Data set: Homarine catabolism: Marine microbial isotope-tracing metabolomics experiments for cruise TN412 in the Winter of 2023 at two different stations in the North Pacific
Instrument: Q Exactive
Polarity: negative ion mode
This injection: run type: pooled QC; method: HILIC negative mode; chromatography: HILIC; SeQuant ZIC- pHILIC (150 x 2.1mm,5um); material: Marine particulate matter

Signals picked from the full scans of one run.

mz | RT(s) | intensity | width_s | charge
126.030 | 5 | 4.4e5 | 3 | -
85.999 | 5 | 3.9e5 | 4 | -
171.067 | 5 | 3.3e5 | 6 | -
88.003 | 5 | 3.2e5 | 3 | -
124.015 | 5 | 2.3e5 | 4 | -
112.998 | 5 | 1.6e5 | 4 | -
112.015 | 5 | 9.6e4 | 4 | -
100.039 | 6 | 3.2e5 | 4 | -
87.019 | 6 | 2.6e5 | 6 | -
63.991 | 6 | 2.1e5 | 13 | -
157.011 | 6 | 7.0e4 | 5 | -
139.993 | 8 | 3.1e5 | 4 | -
81.990 | 8 | 2.9e5 | 4 | -
202.952 | 9 | 3.6e5 | 39 | -
873.379 | 9 | 3.5e5 | 4 | -
378.886 | 9 | 3.4e5 | 12 | -
537.832 | 9 | 3.4e5 | 9 | -
732.428 | 9 | 3.2e5 | 5 | -
825.228 | 9 | 2.8e5 | 9 | -
442.865 | 9 | 2.8e5 | 19 | -
495.839 | 9 | 2.1e5 | 13 | -
655.290 | 9 | 2.1e5 | 9 | -
789.739 | 9 | 2.0e5 | 10 | -
102.989 | 9 | 9.5e4 | 7 | -
683.774 | 10 | 3.7e5 | 7 | 3
772.746 | 10 | 2.7e5 | 6 | -
697.108 | 10 | 2.7e5 | 4 | -
855.725 | 10 | 2.2e5 | 6 | -
754.751 | 10 | 2.2e5 | 9 | -
420.864 | 10 | 2.2e5 | 17 | -
112.984 | 10 | 1.9e5 | 8 | -
752.769 | 10 | 1.5e5 | 6 | -
689.451 | 10 | 1.3e5 | 7 | -
256.236 | 10 | 1.1e5 | 7 | -
109.076 | 10 | 7.8e4 | 5 | -
792.242 | 10 | 3.0e5 | 6 | -
866.716 | 10 | 2.9e5 | 7 | -
758.753 | 10 | 2.8e5 | 7 | -
527.330 | 10 | 2.4e5 | 12 | 2
648.454 | 10 | 2.2e5 | 8 | -
674.798 | 10 | 1.7e5 | 16 | -
214.080 | 10 | 1.7e5 | 28 | -
878.208 | 10 | 1.5e5 | 6 | -
84.044 | 10 | 1.5e5 | 11 | -
246.942 | 10 | 1.4e5 | 13 | -
117.018 | 10 | 1.2e5 | 18 | -
822.752 | 10 | 1.1e5 | 7 | -
716.788 | 11 | 2.5e5 | 6 | -
146.071 | 11 | 1.7e5 | 9 | -
760.094 | 11 | 1.6e5 | 8 | -
441.864 | 12 | 4.3e5 | 15 | -
91.021 | 12 | 2.6e5 | 18 | -
164.963 | 12 | 2.2e5 | 9 | -
746.755 | 12 | 1.9e5 | 14 | -
296.908 | 13 | 3.8e5 | 45 | -
727.780 | 13 | 2.0e5 | 10 | -
315.402 | 13 | 1.6e5 | 9 | -
803.069 | 13 | 1.6e5 | 13 | -
61.115 | 14 | 1.9e5 | 11 | -
102.055 | 14 | 1.2e5 | 44 | -
101.988 | 14 | 8.6e4 | 17 | -
114.935 | 15 | 1.0e5 | 15 | -
230.936 | 16 | 3.9e5 | 44 | -
146.965 | 16 | 1.0e5 | 8 | -
336.901 | 17 | 3.5e5 | 33 | -
121.028 | 17 | 8.1e4 | 19 | -
61.027 | 18 | 1.1e5 | 8 | -
431.868 | 18 | 6.3e4 | 10 | -
72.008 | 19 | 1.0e5 | 10 | -
108.039 | 21 | 7.5e4 | 7 | -
283.264 | 22 | 4.5e5 | 395 | -
141.001 | 22 | 1.0e5 | 6 | -
95.060 | 22 | 5.6e4 | 8 | -
61.998 | 23 | 1.2e5 | 9 | -
107.037 | 23 | 1.0e5 | 19 | -
61.004 | 23 | 7.7e4 | 25 | -
164.082 | 23 | 7.0e4 | 5 | -
174.078 | 23 | 6.9e4 | 8 | -
315.402 | 23 | 6.6e4 | 6 | -
107.043 | 24 | 4.5e5 | 13 | -
124.971 | 24 | 1.2e5 | 27 | -
356.885 | 24 | 1.2e5 | 9 | -
110.043 | 24 | 7.0e4 | 8 | -
864.718 | 25 | 9.1e4 | 14 | -
123.951 | 27 | 5.6e4 | 8 | -
124.001 | 28 | 1.8e5 | 41 | -
256.236 | 28 | 1.2e5 | 52 | -
527.330 | 28 | 8.9e4 | 22 | -
167.960 | 28 | 8.6e4 | 66 | -
825.227 | 29 | 1.2e5 | 16 | -
873.379 | 29 | 9.8e4 | 32 | -
61.027 | 30 | 1.2e5 | 46 | -
462.850 | 30 | 7.5e4 | 8 | -
792.743 | 30 | 6.9e4 | 12 | -
185.975 | 32 | 1.3e5 | 34 | -
277.925 | 32 | 7.8e4 | 10 | -
205.159 | 33 | 1.5e5 | 139 | -
349.390 | 33 | 6.5e4 | 7 | -
173.046 | 34 | 8.5e4 | 28 | -
129.091 | 34 | 7.3e4 | 7 | -
269.928 | 34 | 6.3e4 | 10 | -
149.046 | 35 | 1.5e5 | 13 | -
137.035 | 35 | 1.3e5 | 22 | -
113.035 | 35 | 8.3e4 | 18 | -
84.027 | 35 | 7.6e4 | 13 | -
96.008 | 35 | 7.4e4 | 12 | -
184.007 | 35 | 7.1e4 | 8 | -
724.772 | 36 | 1.2e5 | 9 | -
548.828 | 36 | 7.1e4 | 7 | -
165.077 | 37 | 8.1e4 | 15 | -
164.082 | 37 | 6.7e4 | 10 | -
772.746 | 37 | 9.3e4 | 9 | -
123.067 | 38 | 8.4e4 | 13 | -
855.726 | 38 | 8.1e4 | 5 | -
95.060 | 38 | 7.8e4 | 14 | -
101.988 | 38 | 6.8e4 | 9 | -
84.019 | 38 | 6.2e4 | 8 | -
213.074 | 39 | 1.6e5 | 6 | -
117.019 | 39 | 9.1e4 | 16 | -
184.062 | 39 | 6.8e4 | 10 | -
158.072 | 39 | 6.6e4 | 17 | -
201.078 | 39 | 5.8e4 | 9 | -
336.889 | 40 | 8.6e4 | 5 | -
156.056 | 42 | 9.7e4 | 16 | -
315.402 | 42 | 9.6e4 | 12 | -
134.059 | 42 | 5.3e4 | 8 | -
161.046 | 43 | 9.0e4 | 26 | -
138.019 | 44 | 7.2e4 | 10 | -
203.093 | 44 | 5.0e4 | 7 | -
633.796 | 45 | 8.9e4 | 13 | -
210.078 | 46 | 8.5e4 | 8 | -
174.078 | 46 | 8.1e4 | 15 | -
79.029 | 46 | 7.5e4 | 10 | -
184.007 | 46 | 6.7e4 | 13 | -
792.242 | 47 | 8.4e4 | 16 | -
110.043 | 47 | 7.3e4 | 16 | -
146.024 | 48 | 5.2e4 | 7 | -
336.328 | 49 | 8.8e4 | 39 | -
215.009 | 50 | 6.6e4 | 12 | -
71.013 | 50 | 6.6e4 | 8 | -
114.935 | 53 | 7.9e4 | 25 | -
515.832 | 53 | 7.4e4 | 7 | -
89.023 | 53 | 5.8e4 | 20 | -
864.719 | 54 | 4.5e4 | 8 | -
686.777 | 55 | 1.2e5 | 9 | -
356.885 | 55 | 1.1e5 | 14 | -
666.781 | 55 | 8.9e4 | 12 | -
377.983 | 55 | 8.4e4 | 35 | -
123.949 | 55 | 6.2e4 | 6 | -
151.062 | 55 | 6.2e4 | 15 | -
527.330 | 55 | 5.9e4 | 7 | -
101.988 | 56 | 6.6e4 | 13 | -
139.050 | 56 | 5.3e4 | 22 | -
61.017 | 57 | 2.9e5 | 22 | -
417.976 | 57 | 5.5e4 | 28 | -
138.030 | 57 | 5.5e4 | 6 | -
110.035 | 59 | 3.5e5 | 26 | -
121.028 | 59 | 1.2e5 | 27 | -
84.019 | 59 | 5.3e4 | 14 | -
125.071 | 59 | 4.9e4 | 6 | -
214.081 | 60 | 1.6e5 | 5 | -
210.078 | 60 | 7.1e4 | 16 | -
80.916 | 60 | 6.6e4 | 22 | -
213.074 | 60 | 1.5e5 | 10 | -
877.707 | 60 | 1.1e5 | 8 | -
129.091 | 60 | 4.5e4 | 13 | -
61.998 | 61 | 1.3e5 | 41 | -
633.796 | 61 | 5.1e4 | 7 | -
117.020 | 61 | 4.9e4 | 9 | -
389.874 | 62 | 6.2e4 | 16 | -
61.003 | 63 | 1.5e5 | 23 | -
621.816 | 63 | 4.4e4 | 7 | -
61.986 | 64 | 6.5e4 | 10 | -
95.979 | 64 | 6.2e4 | 24 | -
454.352 | 64 | 4.4e4 | 8 | -
176.082 | 65 | 6.8e4 | 7 | -
838.057 | 65 | 6.4e4 | 10 | -
164.046 | 65 | 4.9e4 | 16 | -
85.040 | 67 | 5.6e4 | 16 | -
146.965 | 67 | 4.1e4 | 9 | -
356.885 | 68 | 7.3e4 | 42 | -
180.958 | 68 | 4.3e4 | 31 | -
213.074 | 69 | 1.7e5 | 9 | -
158.046 | 69 | 1.0e5 | 16 | -
213.089 | 69 | 8.6e4 | 10 | -
115.003 | 69 | 4.2e4 | 8 | -
134.071 | 70 | 1.9e5 | 11 | -
135.030 | 70 | 7.2e4 | 54 | -
138.019 | 70 | 7.0e4 | 17 | -
137.071 | 70 | 5.9e4 | 9 | -
87.008 | 70 | 4.3e4 | 12 | -
61.017 | 71 | 4.1e5 | 14 | -
146.035 | 71 | 1.2e5 | 9 | -
160.051 | 71 | 1.2e5 | 28 | -
191.093 | 71 | 9.0e4 | 21 | -
117.045 | 71 | 8.0e4 | 9 | -
167.057 | 71 | 6.7e4 | 41 | -
230.105 | 71 | 5.5e4 | 6 | -
420.864 | 72 | 6.3e4 | 10 | -
508.837 | 72 | 5.9e4 | 6 | -
